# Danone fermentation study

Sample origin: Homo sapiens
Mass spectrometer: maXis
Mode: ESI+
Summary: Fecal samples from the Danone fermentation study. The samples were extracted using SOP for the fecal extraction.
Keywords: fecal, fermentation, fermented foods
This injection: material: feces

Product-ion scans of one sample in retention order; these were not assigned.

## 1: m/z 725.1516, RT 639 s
mass      Abund [%]
725.1509  100
685.4367  40
723.4942  31
686.4409  23
723.1664  17
87.0451   16
81.0309   11
706.4852  8
203.1287  7
721.4590  6
258.1583  6
663.4453  5
200.1205  5
706.1527  5
722.5120  5
583.3903  4
175.1362  4
721.4998  4

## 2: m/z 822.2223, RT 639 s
mass      Abund [%]
822.2230  100
820.5751  29
820.2387  26
803.2227  23
803.8850  16
819.9091  15
87.0447   12
802.8718  9
803.5740  8
806.2182  7
803.4888  5
641.9203  5
804.2181  4
496.8362  4
786.0416  4
446.2831  4
261.1543  4
787.0356  4

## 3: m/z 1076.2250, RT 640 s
mass      Abund [%]
1076.2306 100
1073.2471 30
1073.7563 25
1074.2511 18
87.0452   10
1052.7488 5
991.2299  4
1073.0719 4
1073.6620 4
1072.1620 4
99.0001   3
1053.2241 3
1072.7892 3
719.4975  3
1049.2555 3
853.8215  3
891.0992  3
258.1695  3

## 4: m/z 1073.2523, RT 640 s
mass      Abund [%]
1073.2605 100
87.0455   91
989.1807  63
1070.7770 44
1071.2610 37
834.0421  36
1005.8362 35
429.3773  34
997.7017  34
341.2022  33
216.9707  32
1052.7076 32
428.9886  31
1052.8691 30
715.0500  29
90.9752   28
477.2921  27
1040.9080 27

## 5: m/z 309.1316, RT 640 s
mass      Abund [%]
309.1349  100
307.1916  10
140.9754  7
307.1359  7
142.9363  7
266.0967  7
222.9486  6
90.9784   6
240.9048  6
307.1638  5
250.0219  5

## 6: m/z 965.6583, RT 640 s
mass      Abund [%]
965.6638  100
963.1830  31
963.6826  28
961.6530  19
961.1768  18
931.1016  17
942.6458  16
962.1590  15
706.1311  13
944.3354  13
964.1346  12
99.0825   11
943.1548  10
233.1803  10
157.1273  9
961.7957  9
267.1692  8
962.6569  8

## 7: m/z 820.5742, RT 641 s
mass      Abund [%]
820.5742  100
87.0431   46
818.5840  39
803.5580  36
818.9161  33
817.5478  32
818.2464  31
802.8829  29
803.2255  28
817.2950  22
816.7896  21
817.0782  20
229.1443  15
738.5394  15
117.0909  15
258.1681  14
817.6953  14
291.2119  13

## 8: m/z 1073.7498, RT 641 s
mass      Abund [%]
1073.7427 100
1053.2417 51
1053.7306 51
1052.7328 46
968.7794  35
1067.2617 34
1071.7590 34
559.8702  30
255.1517  29
647.3921  29
1066.0485 28
1071.2712 27
1070.7706 26
989.1688  26
319.2139  25
1061.3273 25
879.5808  24
553.3629  24

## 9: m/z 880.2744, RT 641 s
mass      Abund [%]
880.2642  100
878.6138  71
878.2676  47
877.9436  39
845.0732  19
821.8837  18
87.0406   17
670.4334  16
337.1033  14
861.3406  14
287.1953  13
206.1529  13
226.9537  13
822.2489  13
861.6282  12
680.7355  12
337.2149  12
567.0642  12

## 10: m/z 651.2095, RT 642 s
mass      Abund [%]
337.1036  100
338.1055  19
648.4370  14
647.4357  10
649.4457  4
337.8756  4
648.7712  4
339.1107  4
645.6401  3
649.4112  3
648.1285  3
90.9783   3
337.0300  3
582.3704  2
647.3937  2
648.3906  2
648.8168  2
287.6817  2

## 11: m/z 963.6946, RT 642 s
mass      Abund [%]
959.6473  100
960.6616  65
960.1445  53
961.1283  40
961.1876  39
960.0741  27
157.1229  16
930.6120  16
226.9534  16
959.3195  15
943.1566  13
960.9967  13
291.1846  12
959.9814  12
513.1448  11
487.3301  10
932.6967  10
803.8839  10

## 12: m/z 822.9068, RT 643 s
mass      Abund [%]
822.9012  100
820.9186  56
820.5734  54
820.2411  47
803.5568  39
803.2288  37
819.9034  36
802.8835  32
821.2379  31
87.0445   20
821.0663  17
803.8992  11
226.9525  10
341.1995  8
337.1067  8
819.8348  8
820.7833  7
765.4976  7

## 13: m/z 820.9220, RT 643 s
mass      Abund [%]
802.8823  100
803.2269  88
803.5725  60
467.3097  49
795.5433  48
818.5817  48
785.5167  47
200.1230  41
87.0459   40
803.8962  39
496.3514  38
287.1878  35
203.1304  33
554.3677  33
817.5378  33
818.0995  32
177.1226  31
299.7333  30

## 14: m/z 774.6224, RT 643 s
mass      Abund [%]
706.6371  100
773.0258  46
707.6409  28
337.1020  24
772.7593  23
771.5324  22
772.5229  19
164.9194  16
772.8928  16
706.5574  14
347.7169  13
725.5018  12
409.2437  11
431.1960  11
703.6385  11
591.8953  11
709.6472  11
749.2129  11

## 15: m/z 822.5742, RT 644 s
mass      Abund [%]
820.5650  100
87.0445   58
820.9116  58
803.2304  57
820.2226  47
803.8954  38
802.8893  30
818.5867  28
819.8958  25
819.5961  21
821.0664  19
803.5432  19
819.9523  18
117.0902  17
200.1238  16
337.1065  16
641.4305  15
383.2683  13

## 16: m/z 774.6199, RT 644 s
mass      Abund [%]
706.6392  100
707.6311  35
772.5338  27
725.4714  23
771.5366  20
772.7553  17
773.0234  16
772.8541  13
772.9901  13
725.8215  13
573.0208  12
175.1313  12
518.8546  12
771.3428  12
164.9168  11
772.0286  11
708.6327  10
370.9914  10

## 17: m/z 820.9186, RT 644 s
mass      Abund [%]
820.9086  100
802.8915  56
87.0442   29
817.3055  28
803.2302  26
195.1481  25
363.9162  24
818.5792  24
795.5472  23
803.5280  22
157.1214  22
806.2363  22
525.3397  21
737.4978  21
603.4111  20
804.2476  20
641.4393  19
203.1280  19

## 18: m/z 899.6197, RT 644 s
mass      Abund [%]
899.6284  100
897.9771  32
117.0891  17
864.0754  15
895.6107  15
670.4632  15
447.2991  14
337.1071  14
897.6882  13
815.5764  11
514.3508  11
496.3341  11
559.5174  10
583.4395  9
118.0914  9
648.4263  8
802.8888  8
893.6203  8

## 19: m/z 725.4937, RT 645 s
mass      Abund [%]
725.4922  100
723.5002  25
685.4377  22
723.1641  19
723.8384  15
87.0451   15
686.4433  10
117.0914  7
81.0319   6
722.1745  4
215.1446  4
200.1241  4
203.1270  3
721.8436  3
417.2569  3
341.2042  2
315.2009  2
706.4722  2

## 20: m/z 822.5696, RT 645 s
mass      Abund [%]
822.5688  100
820.5817  54
820.2350  28
819.9086  22
820.9189  18
87.0451   17
803.5614  16
803.2236  16
802.8741  15
803.8987  11
820.0446  10
815.5823  9
157.1248  9
819.5980  8
117.0897  7
305.8797  6
791.2422  6
505.3435  5

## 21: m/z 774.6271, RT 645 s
mass      Abund [%]
706.6400  100
707.6338  25
772.7627  20
772.5168  19
337.1132  11
772.0330  9
729.6280  8
770.5238  7
771.6176  7
735.0876  7
226.9510  7
231.0745  7
707.7030  6
708.6481  6
771.7995  6
552.6886  6
499.3284  6
706.5215  6

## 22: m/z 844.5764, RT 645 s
mass      Abund [%]
844.5727  100
707.6391  73
706.6358  65
841.5798  51
822.5778  39
87.0417   33
842.5928  32
841.2054  27
841.0820  26
823.2341  24
842.0735  24
708.6418  24
822.2426  21
115.0766  18
101.0954  17
840.5905  17
821.8976  17
531.4828  16

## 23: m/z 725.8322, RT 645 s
mass      Abund [%]
725.8281  100
685.4382  28
723.8370  25
723.1636  16
87.0449   15
723.4977  15
686.4373  11
724.2539  9
724.1826  7
687.4347  6
117.0921  6
203.1273  6
101.0749  6
722.5044  5
722.5371  5
186.1265  4
81.0320   4
685.3787  4

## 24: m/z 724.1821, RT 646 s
mass      Abund [%]
685.4385  100
721.5139  50
87.0435   50
200.1196  41
117.0908  34
724.1909  32
722.5150  28
99.0813   24
203.1269  23
81.0302   23
305.8759  22
686.4382  20
533.3246  20
229.1436  19
721.6133  19
267.1800  16
447.2938  15
273.1821  15

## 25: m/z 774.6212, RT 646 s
mass      Abund [%]
706.6318  100
707.6331  34
773.0204  25
772.5283  17
772.7635  16
708.6376  16
728.6178  12
771.0173  12
772.5831  10
761.5073  9
158.9640  9
771.5250  8
524.3265  7
753.0967  7
338.0934  7
725.2505  6
725.5143  6
716.8102  6

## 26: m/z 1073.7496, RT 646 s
mass      Abund [%]
1073.7360 100
87.0441   79
1053.2209 61
1053.7223 42
765.4966  29
1068.4973 28
1052.7192 26
612.1867  23
978.7695  23
1071.2675 23
963.3162  21
1072.2375 21
1069.7787 21
835.5800  18
874.0775  18
1069.2091 18
200.1187  18
329.1858  18

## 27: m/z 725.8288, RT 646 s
mass      Abund [%]
725.8281  100
723.4968  24
685.4359  24
723.8370  16
87.0442   13
723.1703  13
724.1695  12
686.4378  11
389.2484  6
117.0899  6
175.1337  5
723.9924  5
724.2513  4
723.4249  4
99.0791   4
722.5211  4
687.4361  4
337.1011  4

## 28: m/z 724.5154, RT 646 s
mass      Abund [%]
685.4393  100
686.4450  57
87.0433   38
233.1743  37
81.0314   33
721.5077  30
175.1313  28
200.1184  26
229.1420  22
722.1996  19
316.7015  17
302.2150  17
687.4421  17
371.2365  16
647.4303  15
447.3003  15
316.2131  15
721.6232  14

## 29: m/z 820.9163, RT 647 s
mass      Abund [%]
820.9209  100
438.7897  77
117.0934  61
817.0518  54
467.3160  48
401.2899  46
389.2529  44
806.5354  43
409.7695  42
505.3349  41
87.0449   40
803.2263  39
819.2359  38
686.4329  37
785.5115  37
597.4133  34
737.5097  34
802.8937  33

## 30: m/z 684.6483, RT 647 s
mass      Abund [%]
681.2260  100
680.9655  88
684.6550  81
339.1101  64
282.2793  60
300.2917  57
365.1323  50
338.1101  49
87.0453   44
666.6487  43
681.4712  40
366.1388  40
681.7210  36
283.2747  34
316.2133  33
367.1413  31
653.3974  31
664.4734  31

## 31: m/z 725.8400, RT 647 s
mass      Abund [%]
725.8340  100
685.4386  31
723.5029  17
723.8392  17
686.4321  17
724.1860  14
723.1575  11
87.0447   10
117.0906  7
724.0027  7
244.1667  6
81.0293   6
175.1322  5
186.1239  4
687.4437  4
200.1250  4
722.5198  3
233.1745  3

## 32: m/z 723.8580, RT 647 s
mass      Abund [%]
685.4346  100
686.4407  50
87.0449   28
721.5112  22
81.0320   16
345.7331  16
233.1732  15
117.0903  15
258.1611  14
200.1157  13
505.3398  13
452.2961  13
525.3536  12
203.1246  12
716.5109  12
186.1237  11
215.1477  11
721.8458  11

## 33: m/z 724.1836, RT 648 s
mass      Abund [%]
685.4333  100
686.4406  53
721.5105  28
229.1465  22
87.0473   21
364.2468  20
679.4584  20
186.1243  19
233.1738  19
722.5903  19
722.5098  16
722.4821  16
81.0303   15
331.2075  14
336.7401  14
365.2419  13
316.2128  12
145.0865  12

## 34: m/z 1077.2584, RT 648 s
mass      Abund [%]
1077.2551 100
1075.7205 75
200.1212  12
1074.2469 12
1073.2596 10
1074.7587 10
1073.7509 10
99.0800   9
1074.8157 7
806.2402  6
1053.2324 6
1075.2797 6
226.9492  6
679.4547  5
936.9833  5
1019.1886 5
1047.2466 5
1052.7340 5

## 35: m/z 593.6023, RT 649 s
mass      Abund [%]
310.3141  100
593.6018  75
311.3156  51
327.3339  22
590.0682  11
309.3300  9
261.1520  9
591.4785  7
283.2628  6
543.9703  6
312.3240  6
340.9214  6
355.3743  5
192.9505  5
328.3524  5
282.2773  5
534.9812  5
523.4012  5

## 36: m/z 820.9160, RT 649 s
mass      Abund [%]
820.9178  100
81.0315   38
101.0734  35
802.8959  34
818.5862  32
818.0786  30
87.0442   29
679.4554  29
796.5627  27
496.3266  26
467.3202  25
247.8268  25
525.3550  24
818.9318  24
621.4216  23
612.4149  22
719.4910  22
737.5068  22

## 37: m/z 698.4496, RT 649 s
mass      Abund [%]
698.4489  100
695.4705  33
695.5817  25
695.9883  23
81.0312   19
87.0434   16
695.8356  15
101.0715  14
696.0774  14
88.0448   13
342.2132  13
695.4272  13
490.9940  12
226.9521  12
408.9996  12
615.5797  12
694.4740  12
536.6765  12

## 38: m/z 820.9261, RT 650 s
mass      Abund [%]
820.9174  100
117.0924  49
802.8842  31
87.0433   27
325.2250  26
803.2332  24
505.3412  24
814.9193  19
819.2291  18
818.9236  17
563.3804  17
175.1349  16
796.5306  16
371.2394  16
818.2441  16
81.0711   15
818.0768  15
795.5500  14

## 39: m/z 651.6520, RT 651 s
mass      Abund [%]
337.1057  100
338.1113  23
648.4373  11
648.1070  5
337.0534  3
649.4487  3
649.4254  3
649.3721  3
649.0944  2
339.1092  2

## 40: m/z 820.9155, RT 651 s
mass      Abund [%]
820.9230  100
554.3743  31
525.3466  28
496.3299  26
803.2095  25
563.3762  21
818.9229  20
117.0924  19
621.4193  18
615.5920  16
389.2531  15
429.2919  14
487.3278  14
738.5106  14
817.0786  14
555.3740  13
817.5621  13
818.5802  13

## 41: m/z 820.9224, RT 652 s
mass      Abund [%]
820.9250  100
117.0893  20
818.5723  19
99.0799   19
615.5767  19
496.3357  18
817.5591  18
819.2567  18
802.8857  17
383.2596  16
817.1861  15
817.8335  15
563.3798  14
679.4605  14
344.9059  13
814.8967  13
738.5101  13
819.0650  12

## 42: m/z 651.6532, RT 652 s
mass      Abund [%]
337.1038  100
338.1110  19
648.4481  11
649.4264  9
339.1164  5
648.0991  2

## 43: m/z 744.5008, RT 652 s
mass      Abund [%]
744.4984  100
742.8439  29
742.5107  26
87.0435   25
740.8572  21
226.9506  19
725.8297  18
337.1127  14
117.0891  12
676.6322  11
371.2451  11
698.1085  11
565.9513  10
267.1603  9
686.4673  9
742.9819  9
296.1831  9
365.1452  9

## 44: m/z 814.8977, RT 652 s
mass      Abund [%]
87.0446   100
467.3058  94
621.4252  89
372.2480  79
812.0522  78
641.4385  68
679.4795  68
777.5305  68
812.5709  68
175.1312  61
554.3718  61
616.5726  61
554.8756  59
737.5128  59
811.6535  56
323.9016  55
344.9070  55
505.3398  55

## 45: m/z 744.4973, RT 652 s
mass      Abund [%]
744.4991  100
87.0431   17
742.5142  17
742.8396  16
725.8351  14
725.4894  14
726.1719  10
741.4875  9
741.9843  7
117.0897  6
337.1046  5
226.9495  5
504.3202  5
81.0291   5
374.2582  5
204.1321  4
257.1613  4
267.1057  4

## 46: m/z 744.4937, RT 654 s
mass      Abund [%]
744.4966  100
742.8420  42
742.5111  34
87.0437   13
579.3887  10
725.8215  9
726.1496  8
337.1038  7
741.9802  7
203.1270  7
742.4204  7
726.1091  6
158.9633  6
415.2452  6
200.1044  6
505.3348  6
88.0482   5
81.0271   5

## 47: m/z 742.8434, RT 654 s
mass      Abund [%]
739.4956  100
742.8538  65
739.9883  45
725.4761  43
316.2091  41
87.0427   37
740.5130  36
615.5923  33
617.3634  33
739.7407  33
117.0902  32
423.2734  30
740.4943  30
290.7292  28
337.1016  28
587.4492  26
203.1261  25
341.1989  25

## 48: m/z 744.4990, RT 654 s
mass      Abund [%]
744.4989  100
742.8489  33
87.0446   20
742.5110  18
725.8337  12
741.9908  11
726.5109  10
81.0298   8
740.8659  8
741.5208  7
726.1678  7
157.1207  6
257.1609  6
725.4736  5
337.1022  5
741.8250  5
727.5349  5
295.8719  4

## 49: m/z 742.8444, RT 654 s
mass      Abund [%]
87.0431   100
742.8385  80
337.1049  63
740.8214  56
175.1304  55
145.0879  46
729.1654  46
331.2100  44
741.2097  42
609.1928  40
739.2552  40
139.0738  39
257.1687  38
740.2453  38
229.1470  37
740.7358  37
739.0098  36
387.7750  34

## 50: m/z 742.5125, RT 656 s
mass      Abund [%]
742.5130  100
87.0452   66
739.9852  51
203.1275  42
739.7677  39
740.8610  33
200.1251  32
739.7010  31
738.9940  29
258.1736  29
739.4917  29
287.1869  27
80.9497   26
175.1358  25
740.2454  25
714.5647  25
374.2473  24
365.1399  24

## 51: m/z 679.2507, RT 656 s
mass      Abund [%]
365.1366  100
337.1054  47
366.1374  26
677.4124  21
338.1060  11
675.9446  7
663.4531  6
367.1409  5
226.9526  4
157.1267  4
396.2433  4
215.1503  4
525.3448  4
493.3309  3
612.9182  3
675.4520  3
231.0269  3
347.2081  3

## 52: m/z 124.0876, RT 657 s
mass      Abund [%]
124.0872  100
83.0603   2

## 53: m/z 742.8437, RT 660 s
mass      Abund [%]
87.0448   100
742.8391  93
203.1275  44
725.8517  41
740.8388  39
739.5010  38
740.0145  36
101.0995  32
431.3149  28
739.7250  26
158.9627  25
200.1172  24
713.6241  23
197.1105  22
281.0536  21
700.6403  21
705.2382  20

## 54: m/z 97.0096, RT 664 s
mass      Abund [%]
97.0095   100
88.0037   27
80.9705   10
87.0021   7

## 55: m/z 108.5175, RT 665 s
mass      Abund [%]
87.0048   100
96.0097   83
98.0123   53
86.0061   39
97.0104   37
105.0138  21
106.0150  20
89.0084   14
90.9028   13
100.0082  12
97.0784   11
88.0031   11
82.0168   9
85.0068   8
106.9592  7
102.0244  6

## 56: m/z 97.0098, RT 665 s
mass      Abund [%]
97.0095   100
88.0016   38
87.0053   19
81.0455   12
78.0023   11
90.9444   11
85.0072   8
86.9848   6

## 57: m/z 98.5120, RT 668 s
mass      Abund [%]
87.0042   100
96.0092   80
97.0110   29
95.0117   13
90.9492   10
77.9969   6
80.9736   5
89.0017   5
86.0063   3
89.9957   3
86.9835   3

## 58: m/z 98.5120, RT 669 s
mass      Abund [%]
87.0039   100
96.0088   95
97.0094   18
77.9988   11
88.0050   11
90.9471   4
79.9175   3
86.0099   3
96.0651   3
80.8698   3
79.9959   2
88.9512   2
91.9567   2
86.9650   2

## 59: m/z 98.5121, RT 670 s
mass      Abund [%]
87.0041   100
96.0096   97
97.0091   14
78.0003   11
95.0131   6
86.9829   4
88.9504   4
91.9514   4
92.9517   4
82.9984   3
80.9736   3
88.0038   3
90.9469   2
86.0042   2
84.9466   2

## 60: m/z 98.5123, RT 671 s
mass      Abund [%]
87.0039   100
96.0085   71
97.0088   19
90.9486   14
86.0069   12
88.0063   4
88.9523   3
95.0101   3
77.9995   3
86.8919   2
89.9639   2

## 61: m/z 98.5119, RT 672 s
mass      Abund [%]
87.0040   100
96.0095   99
97.0086   14
90.9481   6
88.0041   6
95.0114   4
86.0036   4
95.1195   3
84.9493   3
88.9506   2
74.9391   2
89.0721   2

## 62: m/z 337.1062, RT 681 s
mass      Abund [%]
337.1050  100
98.9838   12
330.8471  10
312.8336  5
332.8488  3
250.8800  3
297.8899  2
232.8694  2
300.8705  2
314.8762  2
275.8605  2
242.8614  1
267.9077  1
325.9188  1
253.0189  1
267.8800  1
311.8994  1
200.9977  1

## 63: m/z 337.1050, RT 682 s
mass      Abund [%]
337.1049  100
330.8466  13
312.8306  4
98.9838   4
250.8781  2
242.8609  2
268.8915  1
329.8381  1
289.9149  1
335.2248  1
311.8966  1
332.8732  1
316.8941  1
311.8618  1
314.8356  1
314.8742  1
289.8718  1
301.9233  1

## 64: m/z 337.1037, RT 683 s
mass      Abund [%]
337.1051  100
330.8459  14
312.8377  5
98.9858   3
250.8823  2
314.8728  2
232.8702  2
249.8841  2
268.8925  2
290.8948  1
276.1061  1
242.8628  1
309.8546  1
304.8812  1
175.1192  1
285.8894  1
312.9030  1
278.8861  1

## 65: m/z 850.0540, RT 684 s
mass      Abund [%]
807.9975  100
809.0140  29
850.0477  29
543.9590  24
675.9967  22
713.5649  18
807.8981  17
232.9233  15
105.0547  13
451.9594  13
299.9330  12
655.9766  12
807.7836  12
532.9473  11
454.7837  10
691.1263  10
274.0163  9
573.5384  9

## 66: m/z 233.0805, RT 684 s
mass      Abund [%]
233.0766  100
210.9286  25
211.9399  19
188.9263  17
180.9088  10
209.9333  10
170.9092  10
230.9074  10
197.0133  9
201.9287  8
169.9103  7
208.9337  7
131.9735  6
105.0318  6
216.0229  6
198.0052  5
212.9427  5
186.9240  5

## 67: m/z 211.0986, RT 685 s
mass      Abund [%]
149.0605  100
105.0332  40
170.9181  17
204.9711  11
150.0592  10
149.0187  10
186.9475  9
187.9413  8
182.9331  7
186.9314  7
183.9502  6
130.9959  6
188.9197  6
188.9837  5
191.9274  5
160.9952  5
208.9551  5
193.9278  4

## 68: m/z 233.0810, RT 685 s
mass      Abund [%]
233.0779  100
211.9424  29
210.9340  24
209.9498  14
218.0688  13
215.0237  10
105.0418  8
185.9366  8
193.9308  8
170.9156  7
229.9324  7
206.9407  7
163.0303  6
214.9662  6
84.9597   5
207.0573  5
216.0255  5
220.9645  5

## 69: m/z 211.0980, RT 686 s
mass      Abund [%]
149.0594  100
170.9133  18
105.0334  14
150.0647  8
188.9261  7
193.9291  5
201.0462  4
77.0394   4
84.9588   3
167.1015  3
172.9097  3
106.0345  3
142.9663  3
204.9651  3
152.9055  2
182.9051  2
192.0983  2
104.9848  2

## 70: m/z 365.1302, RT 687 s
mass      Abund [%]
105.0343  100
150.9859  58
319.8961  58
226.8717  56
149.0598  53
179.9801  49
302.3518  46
334.8662  46
323.0521  44
334.0147  44
349.3815  40
250.8684  39
333.8925  39
356.8632  37
159.1016  35
218.8544  35
283.8963  35
347.2363  35

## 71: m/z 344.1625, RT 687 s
mass      Abund [%]
163.0749  100
105.0329  17
164.0807  13
287.8693  4
271.8870  4
323.3871  4
105.0086  4
211.1245  4
306.0458  4
291.7998  4
283.7690  3
216.0276  3
294.3224  3
306.3794  3
265.0193  3
256.0745  3
340.7798  3
263.8893  2

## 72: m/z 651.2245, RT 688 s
mass      Abund [%]
337.1039  100
338.0937  12
595.7148  12
324.7883  9
433.6916  9
605.6636  9
337.0633  9
420.2373  9
125.0963  9
562.3464  8
581.0392  8
466.7772  8
515.7413  8
272.8425  8
628.0090  8
449.7703  7
588.6664  7
645.3072  7

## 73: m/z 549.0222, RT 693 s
mass      Abund [%]
526.9943  100
337.1054  61
527.9942  33
527.4941  26
133.9702  18
338.1090  17
536.9982  13
469.0532  7
499.7592  6
105.0358  6
149.0605  5
528.4994  5
337.0629  5
525.9946  5
233.0777  4
470.9908  4
538.5010  4
537.4979  4

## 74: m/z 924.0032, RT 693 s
mass      Abund [%]
922.0098  100
789.9912  11
677.9754  8
565.9612  4
247.9307  3
924.0125  3
453.9505  2
321.9276  2
